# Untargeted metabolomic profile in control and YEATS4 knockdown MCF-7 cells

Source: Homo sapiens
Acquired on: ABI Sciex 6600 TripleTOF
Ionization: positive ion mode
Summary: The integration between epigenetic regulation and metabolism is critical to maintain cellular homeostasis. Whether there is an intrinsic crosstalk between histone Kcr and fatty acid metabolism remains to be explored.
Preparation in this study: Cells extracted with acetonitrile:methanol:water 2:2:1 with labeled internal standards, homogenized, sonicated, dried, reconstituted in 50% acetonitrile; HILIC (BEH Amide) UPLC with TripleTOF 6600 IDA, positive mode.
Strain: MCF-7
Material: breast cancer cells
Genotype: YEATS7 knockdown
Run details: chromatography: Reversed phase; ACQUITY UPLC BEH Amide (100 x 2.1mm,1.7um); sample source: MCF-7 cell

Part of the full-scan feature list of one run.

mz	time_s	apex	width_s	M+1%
213.131	297	5.3e3	3	-
184.078	297	4.9e3	4	7
156.081	297	2.1e3	5	-
333.188	297	1.9e3	3	-
250.995	297	1.8e3	6	-
275.181	297	1.3e3	3	-
152.075	298	1.5e3	8	-
227.146	299	2.8e3	3	-
460.257	299	1.3e3	4	-
160.906	300	4.7e3	16	-
494.162	300	2.0e3	3	-
498.214	300	1.3e3	4	-
784.274	301	2.5e3	3	-
454.717	301	2.0e3	4	-
696.662	301	1.6e3	4	-
156.046	301	1.4e3	9	-
715.641	301	1.3e3	4	-
614.682	302	4.0e3	9	-
286.115	302	3.2e3	4	-
552.690	302	2.2e3	7	-
652.652	302	1.6e3	9	-
565.700	302	1.3e3	8	-
374.823	303	8.4e3	6	8
574.745	303	6.7e3	7	11
392.921	303	6.6e3	6	11
416.757	303	4.4e3	9	-
258.002	303	4.1e3	9	-
808.664	303	3.4e3	6	35
714.656	303	2.8e3	6	-
432.858	303	2.5e3	10	-
550.697	303	2.4e3	8	-
566.728	303	2.3e3	6	-
970.636	303	2.2e3	6	-
864.359	303	2.1e3	4	-
278.962	303	1.8e3	10	-
636.745	303	1.8e3	7	-
318.796	303	1.7e3	9	-
870.675	303	1.6e3	6	-
664.666	303	1.6e3	8	-
1066.639	303	1.6e3	7	-
1012.559	303	1.5e3	6	-
750.621	303	1.5e3	8	-
794.644	303	1.4e3	6	-
356.869	303	1.3e3	5	-
191.989	303	1.3e4	4	-
274.861	303	1.3e4	5	-
472.805	303	1.2e4	4	10
292.892	303	1.2e4	4	-
570.785	303	1.1e4	4	12
316.797	303	1.1e4	9	-
428.812	303	1.0e4	5	-
194.004	303	1.0e4	4	-
572.767	303	8.7e3	6	12
180.877	303	7.5e3	6	-
528.868	303	7.2e3	3	-
194.911	303	6.4e3	4	-
670.748	303	6.2e3	4	-
668.766	303	5.8e3	4	-
672.731	303	5.6e3	6	22
674.708	303	5.4e3	7	-
526.791	303	5.3e3	4	-
512.741	303	5.3e3	6	22
610.735	303	5.1e3	4	-
608.740	303	5.1e3	4	-
179.988	303	4.6e3	3	-
486.855	303	4.5e3	4	-
666.786	303	4.4e3	3	-
810.654	303	4.3e3	6	-
710.690	303	4.2e3	4	-
768.729	303	4.0e3	4	-
225.977	303	3.9e3	4	-
910.614	303	3.8e3	4	-
812.635	303	3.8e3	6	35
626.851	303	3.7e3	3	-
584.836	303	3.2e3	4	-
350.908	303	3.2e3	12	-
766.746	303	3.2e3	4	-
806.685	303	3.1e3	4	-
908.631	303	2.9e3	6	-
468.748	303	2.9e3	6	-
289.970	303	2.8e3	4	-
814.617	303	2.8e3	5	-
706.723	303	2.6e3	4	-
389.966	303	2.5e3	3	-
387.950	303	2.5e3	4	-
488.853	303	2.4e3	3	-
906.651	303	2.3e3	4	42
613.698	303	2.3e3	4	-
238.921	303	2.2e3	4	-
630.814	303	2.1e3	4	-
648.678	303	2.0e3	7	-
632.788	303	2.0e3	6	-
1070.607	303	1.9e3	4	-
611.721	303	1.9e3	4	-
966.679	303	1.9e3	4	-
1068.622	303	1.9e3	5	-
872.657	303	1.8e3	6	-
196.002	303	1.8e3	4	-
642.721	303	1.7e3	4	-
218.949	303	1.7e3	4	-
662.689	303	1.7e3	4	-
336.904	303	1.7e3	3	-
663.681	303	1.7e3	6	-
868.690	303	1.7e3	6	-
650.672	303	1.6e3	8	-
593.725	303	1.6e3	3	-
762.657	303	1.6e3	6	-
964.697	303	1.6e3	4	-
771.709	303	1.6e3	3	-
791.671	303	1.6e3	3	-
742.682	303	1.5e3	4	-
388.872	303	1.5e3	4	-
295.960	303	1.5e3	9	-
694.677	303	1.5e3	6	-
743.671	303	1.5e3	4	-
317.127	303	1.5e3	24	-
792.666	303	1.5e3	4	-
844.636	303	1.5e3	3	-
804.703	303	1.4e3	3	-
713.656	303	1.4e3	6	-
904.667	303	1.4e3	4	-
533.703	303	1.4e3	7	-
1010.578	303	1.4e3	6	-
643.713	303	1.4e3	4	-
741.691	303	1.4e3	3	-
942.614	303	1.4e3	4	-
760.667	303	1.4e3	6	-
761.663	303	1.4e3	3	-
1166.599	303	1.4e3	3	-
848.603	303	1.4e3	7	-
1064.660	303	1.4e3	4	-
1006.614	303	1.3e3	4	-
840.662	303	1.3e3	4	-
791.281	304	1.0e4	3	-
276.841	304	8.7e3	9	-
474.784	304	7.4e3	6	-
510.760	304	7.0e3	6	10
476.763	304	6.8e3	9	-
96.930	304	5.2e3	9	-
612.704	304	4.6e3	4	-
294.940	304	4.5e3	10	-
430.810	304	4.4e3	6	-
712.670	304	3.7e3	6	-
774.675	304	3.6e3	7	-
731.256	304	3.6e3	2	-
708.707	304	3.3e3	4	35
814.608	304	2.8e3	5	47
912.598	304	2.4e3	6	-
624.774	304	1.9e3	4	-
968.656	304	1.8e3	6	-
1072.581	304	1.7e3	6	-
208.020	304	1.7e3	4	-
972.618	304	1.6e3	7	-
1008.601	304	1.6e3	5	-
711.683	304	1.6e3	4	-
874.638	304	1.5e3	8	-
1108.561	304	1.4e3	5	-
633.667	304	1.4e3	7	-
811.643	304	1.4e3	6	-
631.688	304	1.4e3	4	-
644.700	304	1.3e3	6	-
940.626	304	1.3e3	3	-
414.760	305	9.3e3	9	7
514.721	305	6.8e3	9	19
776.654	305	3.6e3	9	-
454.714	305	2.3e3	9	-
914.578	305	1.8e3	8	-
748.642	305	1.8e3	7	-
746.650	305	1.8e3	6	-
595.705	305	1.8e3	8	-
534.697	305	1.6e3	6	-
846.613	305	1.6e3	9	-
638.728	305	1.5e3	9	-
680.679	305	1.4e3	8	-
696.669	305	1.4e3	4	-
665.663	305	1.4e3	8	-
590.634	305	1.4e3	8	-
752.614	305	1.4e3	7	-
715.651	305	1.4e3	3	-
576.724	306	9.9e3	9	13
376.802	306	9.7e3	9	7
370.767	306	5.4e3	9	-
84.913	306	4.2e3	7	-
452.717	306	4.1e3	9	-
678.681	306	3.1e3	9	-
478.759	306	3.0e3	10	-
278.838	306	2.9e3	9	-
616.680	306	2.3e3	9	-
615.681	306	2.1e3	8	-
596.702	306	2.0e3	8	47
645.685	306	1.9e3	8	-
695.665	306	1.8e3	8	-
716.641	306	1.7e3	9	-
745.654	306	1.6e3	6	-
86.910	306	1.6e3	8	-
677.684	306	1.4e3	9	-
976.578	306	1.4e3	8	-
777.646	306	1.4e3	8	-
796.625	306	1.4e3	9	62
727.665	306	1.4e3	8	55
